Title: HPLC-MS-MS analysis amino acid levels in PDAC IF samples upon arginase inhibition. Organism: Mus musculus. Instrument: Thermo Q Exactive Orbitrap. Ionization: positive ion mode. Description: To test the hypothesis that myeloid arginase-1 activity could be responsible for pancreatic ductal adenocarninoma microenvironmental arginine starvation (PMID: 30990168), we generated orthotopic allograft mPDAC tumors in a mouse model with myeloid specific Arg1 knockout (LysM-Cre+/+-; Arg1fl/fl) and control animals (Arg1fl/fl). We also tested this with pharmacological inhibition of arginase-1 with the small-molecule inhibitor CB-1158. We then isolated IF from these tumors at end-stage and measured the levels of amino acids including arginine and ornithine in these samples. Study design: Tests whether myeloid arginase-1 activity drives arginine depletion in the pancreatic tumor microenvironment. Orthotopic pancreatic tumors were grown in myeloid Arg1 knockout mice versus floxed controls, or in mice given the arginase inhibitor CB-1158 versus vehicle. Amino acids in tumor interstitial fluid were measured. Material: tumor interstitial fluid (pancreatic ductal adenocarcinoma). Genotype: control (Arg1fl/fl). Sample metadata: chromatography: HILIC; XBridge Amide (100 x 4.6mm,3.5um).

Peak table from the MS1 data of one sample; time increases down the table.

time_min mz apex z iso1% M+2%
4.25 300.946 2.8e4 - - -
4.25 181.037 2.8e4 - - -
4.27 83.062 2.0e5 - - -
4.27 246.206 1.8e5 - - -
4.27 301.117 1.3e5 - - -
4.27 401.229 1.1e5 - - -
4.27 468.191 1.0e5 - - -
4.27 299.139 9.9e4 - - -
4.27 317.091 9.4e4 - - -
4.27 83.064 8.4e4 - - -
4.27 117.113 6.9e4 - - -
4.27 193.108 5.8e4 - - -
4.27 245.115 4.9e4 - - -
4.27 185.128 3.9e4 - - -
4.27 220.941 3.7e4 - - -
4.27 260.168 3.3e4 - - -
4.27 137.943 3.3e4 - - -
4.27 93.065 2.9e4 - - -
4.27 98.071 2.9e4 - - -
4.27 198.185 2.8e4 - - -
4.27 138.091 2.8e4 - - -
4.30 187.144 7.6e5 1 9 -
4.30 144.982 4.7e5 - - -
4.30 112.896 4.5e5 - - -
4.30 429.292 3.0e5 2 33 -
4.30 407.279 2.3e5 2 54 -
4.30 334.310 1.6e5 - - -
4.30 312.362 1.1e5 - - -
4.30 91.053 8.5e4 - - -
4.30 451.164 8.1e4 - - -
4.30 461.771 7.2e4 - - -
4.30 466.373 6.9e4 - - -
4.30 385.267 5.8e4 - - -
4.30 284.115 5.7e4 - - -
4.30 60.064 5.7e4 - - -
4.30 439.758 4.9e4 - - -
4.30 297.242 3.9e4 - - -
4.30 185.092 3.8e4 - - -
4.30 127.123 3.6e4 - - -
4.30 239.212 3.3e4 - - -
4.30 239.149 2.9e4 - - -
4.32 146.980 2.1e5 - - -
4.32 451.305 2.0e5 2 54 -
4.32 495.256 1.9e5 1 24 -
4.32 288.228 1.7e5 - - -
4.32 473.318 1.7e5 - - -
4.32 451.229 1.6e5 - - -
4.32 495.833 8.5e4 - - -
4.32 268.131 7.9e4 - - -
4.32 407.203 6.9e4 - - -
4.32 337.237 5.8e4 - - -
4.32 193.143 5.8e4 - - -
4.32 330.264 5.5e4 - - -
4.32 363.178 5.5e4 - - -
4.32 328.321 5.3e4 - - -
4.32 94.065 4.7e4 - - -
4.32 137.071 4.4e4 - - -
4.32 213.934 3.7e4 - - -
4.32 132.066 3.1e4 - - -
4.35 431.177 6.4e5 1 22 -
4.35 218.982 4.5e5 - - -
4.35 96.802 3.5e5 - - -
4.35 474.326 2.8e5 - - -
4.35 469.195 2.7e5 1 26 -
4.35 246.152 2.3e5 - - -
4.35 430.301 2.3e5 - - -
4.35 67.042 2.2e5 - - -
4.35 282.279 2.2e5 - - -
4.35 318.279 1.3e5 - - -
4.35 203.008 1.3e5 - - -
4.35 386.275 1.1e5 - - -
4.35 448.266 9.6e4 - - -
4.35 97.053 8.8e4 - - -
4.35 244.034 8.1e4 - - -
4.35 369.383 7.1e4 - - -
4.35 489.293 7.0e4 - - -
4.35 466.311 6.3e4 - - -
4.35 485.181 6.2e4 - - -
4.35 172.097 5.8e4 - - -
4.35 170.117 5.0e4 - - -
4.35 145.122 4.8e4 - - -
4.35 357.169 4.1e4 - - -
4.37 431.240 7.5e5 - - -
4.37 212.164 3.0e5 - - -
4.37 201.160 2.3e5 - - -
4.37 243.099 2.1e5 - - -
4.37 484.436 1.9e5 - - -
4.37 190.144 1.7e5 - - -
4.37 422.284 1.6e5 2 43 -
4.37 444.299 1.4e5 - - -
4.37 343.188 1.3e5 - - -
4.37 215.175 1.3e5 - - -
4.37 390.788 1.2e5 - - -
4.37 228.159 1.1e5 - - -
4.37 106.291 1.0e5 - - -
4.37 250.159 9.4e4 - - -
4.37 362.759 8.6e4 - - -
4.37 89.057 8.4e4 - - -
4.37 286.212 6.0e4 - - -
4.37 475.269 5.2e4 - - -
4.37 165.113 4.4e4 - - -
4.37 120.103 4.3e4 - - -
4.37 274.274 3.4e4 - - -
4.39 299.161 3.4e5 - - -
4.39 242.284 2.1e5 - - -
4.39 298.274 1.5e5 - - -
4.39 474.357 9.4e4 - - -
4.39 346.310 8.7e4 - - -
4.39 348.326 7.6e4 - - -
4.39 131.081 7.0e4 - - -
4.39 352.247 6.2e4 - - -
4.41 464.313 7.9e5 1 22 -
4.41 454.389 7.5e5 1 32 -
4.41 396.310 6.6e5 1 21 -
4.41 482.324 6.2e5 1 24 -
4.41 480.308 5.7e5 1 25 -
4.41 344.279 5.6e5 1 20 -
4.41 454.292 5.6e5 1 24 -
4.41 452.373 4.5e5 1 35 -
4.41 468.308 4.2e5 1 26 -
4.41 368.279 4.1e5 - - -
4.41 481.240 3.9e5 1 20 -
4.41 228.268 3.8e5 - - -
4.41 478.292 3.5e5 1 28 -
4.41 450.358 3.4e5 1 25 27
4.41 302.305 3.3e5 1 20 -
4.41 437.214 3.2e5 - - -
4.41 343.295 3.2e5 - - -
4.41 467.224 3.0e5 1 18 -
4.41 414.357 2.8e5 - - -
4.41 422.325 2.7e5 - - -
4.41 460.311 2.6e5 - - -
4.41 416.337 2.6e5 - - -
4.41 476.373 2.5e5 1 28 -
4.41 444.368 2.4e5 1 36 -
4.41 416.285 2.3e5 - - -
4.41 490.322 2.2e5 - - -
4.41 214.253 2.2e5 - - -
4.41 442.352 2.2e5 - - -
4.41 462.298 2.0e5 - - -
4.41 440.337 1.9e5 - - -
4.41 328.233 1.9e5 - - -
4.41 393.188 1.8e5 - - -
4.41 446.325 1.8e5 - - -
4.41 446.294 1.8e5 - - -
4.41 316.248 1.6e5 - - -
4.41 335.221 1.6e5 - - -
4.41 472.342 1.5e5 - - -
4.41 464.336 1.5e5 - - -
4.41 371.327 1.5e5 - - -
4.41 300.199 1.5e5 - - -
4.41 402.269 1.4e5 - - -
4.41 489.313 1.4e5 - - -
4.41 353.232 1.4e5 - - -
4.41 414.321 1.4e5 - - -
4.41 299.149 1.3e5 - - -
4.41 443.233 1.2e5 - - -
4.41 423.274 1.2e5 - - -
4.41 342.263 1.2e5 - - -
4.41 476.253 1.2e5 - - -
4.41 200.237 1.2e5 - - -
4.41 349.162 1.1e5 - - -
4.41 472.400 1.1e5 - - -
4.41 440.313 1.1e5 - - -
4.41 184.073 1.0e5 - - -
4.41 388.306 1.0e5 - - -
4.41 379.249 9.7e4 - - -
4.41 442.388 9.6e4 - - -
4.41 410.266 8.8e4 - - -
4.41 284.295 8.8e4 - - -
4.41 313.237 7.7e4 - - -
4.41 393.264 7.6e4 - - -
4.41 436.282 7.6e4 - - -
4.41 386.290 7.2e4 - - -
4.41 395.298 7.0e4 - - -
4.41 340.248 6.6e4 - - -
4.41 124.083 6.4e4 - - -
4.41 317.211 6.3e4 - - -
4.41 273.228 6.3e4 - - -
4.41 155.118 6.2e4 - - -
4.41 316.175 6.1e4 - - -
4.41 240.028 5.8e4 - - -
4.41 354.274 4.8e4 - - -
4.41 62.060 4.4e4 - - -
4.44 301.285 4.5e5 1 22 -
4.44 484.206 3.1e5 - - -
4.44 329.316 2.7e5 1 25 -
4.44 423.198 2.0e5 - - -
4.44 497.235 1.6e5 - - -
4.44 358.243 1.2e5 - - -
4.44 279.647 1.1e5 - - -
4.44 268.204 1.1e5 - - -
4.44 391.188 1.0e5 - - -
4.44 452.312 9.0e4 - - -
4.44 337.104 8.7e4 - - -
4.44 302.215 7.9e4 - - -
4.44 244.263 6.0e4 - - -
4.44 337.144 4.1e4 - - -
4.46 489.162 1.4e5 - - -
4.46 104.107 1.1e5 - - -
4.46 288.160 1.0e5 - - -
4.46 402.358 8.5e4 - - -
4.46 161.993 4.9e4 - - -
4.46 263.032 4.5e4 - - -
4.49 203.223 4.9e5 1 12 -
4.49 240.065 2.6e5 - - -
4.49 206.077 2.4e5 - - -
4.49 185.021 2.3e5 - - -
4.49 262.201 1.8e5 - - -
4.49 297.991 1.8e5 - - -
4.49 183.061 1.7e5 - - -
4.49 218.033 1.5e5 - - -
4.49 288.301 1.3e5 - - -
4.49 98.975 9.2e4 - - -
4.49 226.048 6.3e4 - - -
4.49 211.273 6.1e4 - - -
4.49 147.162 4.5e4 - - -
4.49 323.040 4.0e4 - - -
4.49 124.024 3.8e4 - - -
4.49 245.042 3.6e4 - - -
4.49 180.044 3.4e4 - - -
4.49 157.097 3.2e4 - - -
4.51 199.001 5.4e5 - - -
4.51 129.139 3.0e5 - - -
4.51 158.012 1.9e5 - - -
4.51 339.017 1.6e5 - - -
4.51 198.010 1.0e5 - - -
4.51 163.133 9.6e4 - - -
4.51 296.927 7.4e4 - - -
4.51 220.941 7.3e4 - - -
4.51 354.941 7.3e4 - - -
4.51 182.026 7.1e4 - - -
4.51 300.946 6.4e4 - - -
4.51 338.967 5.3e4 - - -
4.51 316.920 5.2e4 - - -
4.51 270.885 4.5e4 - - -
4.51 260.044 3.7e4 - - -
4.51 154.215 3.6e4 - - -
4.51 189.890 3.2e4 - - -
4.54 196.952 3.8e5 - - -
4.54 146.019 2.1e5 - - -
4.54 262.982 1.7e5 - - -
4.54 215.223 1.6e5 - - -
4.54 170.129 1.2e5 - - -
4.54 213.934 1.1e5 - - -
4.54 376.932 1.1e5 - - -
4.54 139.018 1.1e5 - - -
4.54 181.020 8.8e4 - - -
4.54 181.022 8.1e4 - - -
4.54 166.051 8.0e4 - - -
4.54 225.072 7.5e4 - - -
4.54 230.917 4.8e4 - - -
4.54 280.953 4.3e4 - - -
4.54 214.963 4.1e4 - - -
4.54 120.103 3.6e4 - - -
4.54 344.984 3.5e4 - - -
4.54 181.015 2.8e4 - - -
4.54 452.918 2.7e4 - - -
4.56 218.943 5.3e5 - - -
4.56 278.955 5.0e5 - - -
4.56 294.929 4.0e5 - - -
4.56 96.922 3.3e5 - - -
4.56 202.969 3.0e5 - - -
4.56 234.917 2.2e5 - - -
4.56 200.997 2.0e5 - - -
4.56 114.091 1.8e5 - - -
4.56 199.999 1.5e5 - - -
4.56 379.173 1.4e5 - - -
4.56 186.995 1.3e5 - - -
4.56 335.146 1.2e5 - - -
4.56 434.312 1.1e5 - - -
4.56 360.958 9.8e4 - - -
4.56 314.217 7.6e4 - - -
4.56 379.994 5.8e4 - - -
4.56 197.960 5.6e4 - - -
4.56 254.961 5.1e4 - - -
4.56 188.176 5.0e4 - - -
4.56 112.112 5.0e4 - - -
4.56 436.944 4.7e4 - - -
4.56 254.911 4.6e4 - - -
4.56 184.045 4.5e4 - - -
4.56 215.932 4.5e4 - - -
4.56 392.906 3.9e4 - - -
4.56 232.914 3.8e4 - - -
4.56 158.996 3.6e4 - - -
4.56 198.989 3.5e4 - - -
4.56 216.027 3.1e4 - - -
4.56 420.969 2.9e4 - - -
4.58 184.181 1.2e5 - - -
4.58 291.120 8.2e4 - - -
4.58 179.035 6.4e4 - - -
4.58 284.972 5.4e4 - - -
4.58 236.915 5.4e4 - - -
4.58 192.231 4.9e4 - - -
4.58 156.984 4.7e4 - - -
4.58 106.086 4.3e4 - - -
4.58 75.057 3.6e4 - - -
4.63 75.044 5.1e4 - - -
4.63 137.046 3.2e4 - - -
4.66 122.964 9.4e4 - - -
4.66 116.891 3.5e4 - - -
4.66 121.970 3.0e4 - - -
4.66 348.997 2.7e4 - - -
4.66 186.828 2.6e4 - - -
4.68 104.992 7.1e5 1 2 -
4.68 319.172 5.6e4 - - -
4.68 292.047 3.1e4 - - -
4.68 253.164 2.8e4 - - -
4.71 247.166 7.8e5 1 12 -
4.71 191.008 2.8e5 - - -
4.71 153.090 2.3e5 - - -
4.71 206.982 2.2e5 - - -
4.71 158.154 1.4e5 - - -
4.71 225.029 1.3e5 - - -
4.71 290.127 1.1e5 - - -
4.71 275.146 6.1e4 - - -
4.71 170.854 3.1e4 - - -
4.71 211.105 2.8e4 - - -
4.71 302.196 2.6e4 - - -
4.73 230.115 6.8e5 1 10 7
4.73 114.893 2.3e5 - - -
4.73 233.201 1.3e5 - - -
4.73 476.306 1.3e5 1 24 -
4.73 155.087 7.5e4 - - -
4.73 419.097 4.5e4 - - -
4.73 208.980 3.9e4 - - -
4.73 308.020 3.6e4 - - -
4.73 394.289 3.5e4 - - -
4.73 148.097 3.2e4 - - -
4.73 288.985 2.7e4 - - -
4.73 498.238 2.6e4 - - -
4.76 112.896 7.4e5 - - -
4.76 409.183 3.3e5 1 19 7
4.76 453.209 2.8e5 1 20 -
4.76 117.113 2.3e5 - - -
4.76 388.253 2.1e5 - - -
4.76 432.280 1.7e5 1 23 -
4.76 192.150 1.2e5 - - -
4.76 175.034 8.4e4 - - -
4.76 393.209 6.6e4 - - -
4.76 192.148 5.0e4 - - -
4.76 437.235 4.4e4 - - -
4.76 181.022 3.4e4 - - -
4.76 170.117 2.6e4 - - -
4.81 83.058 6.7e4 - - -
4.83 389.257 4.2e4 - - -
4.86 365.157 4.2e5 1 15 7
4.86 321.130 4.0e5 - - -
4.86 349.183 9.4e4 - - -
4.86 184.003 8.4e4 - - -
4.86 278.108 4.5e4 - - -
4.86 110.060 3.5e4 - - -
4.86 401.312 3.4e4 - - -
4.86 435.315 3.1e4 - - -
4.86 109.076 3.0e4 - - -
4.88 124.087 4.5e5 1 8 -
4.88 305.157 2.1e5 1 13 -
4.88 297.202 3.9e4 - - -
4.88 181.037 3.2e4 - - -
4.88 240.953 3.1e4 - - -
4.88 92.110 2.8e4 - - -
4.91 130.159 1.0e5 - - -
4.96 475.325 4.1e5 1 26 -
4.96 277.105 3.5e5 - - -
4.96 261.131 2.2e5 1 10 -
4.96 322.134 5.0e4 - - -
4.96 212.118 4.3e4 - - -
4.96 194.117 3.8e4 - - -
4.96 91.058 3.7e4 - - -
4.96 193.157 3.3e4 - - -
4.96 229.141 3.2e4 - - -
4.96 356.783 3.0e4 - - -
4.96 372.757 2.9e4 - - -
4.98 217.104 1.9e5 1 8 -
4.98 233.078 1.7e5 1 12 -
4.98 398.312 1.6e5 1 21 -
4.98 491.299 9.9e4 1 24 -
4.98 197.873 8.3e4 - - -
4.98 362.241 6.4e4 - - -
4.98 213.847 6.3e4 - - -
4.98 488.433 4.8e4 - - -
4.98 181.899 4.4e4 - - -
4.98 271.806 4.0e4 - - -
4.98 127.123 3.5e4 - - -
4.98 215.845 3.4e4 - - -
5.00 420.277 5.3e4 - - -
5.00 470.369 2.8e4 - - -
5.03 273.803 3.1e4 - - -
5.03 199.870 3.1e4 - - -
5.08 80.948 1.6e5 - - -
5.08 429.372 8.0e4 1 39 -
5.10 298.824 6.3e4 - - -
5.10 302.243 4.0e4 - - -
5.10 282.851 3.7e4 - - -
5.10 393.188 3.0e4 - - -
5.10 394.352 2.8e4 - - -
5.13 286.248 7.6e4 - - -
5.13 81.047 2.8e4 - - -
5.13 372.259 2.6e4 - - -
5.15 100.039 4.5e4 - - -
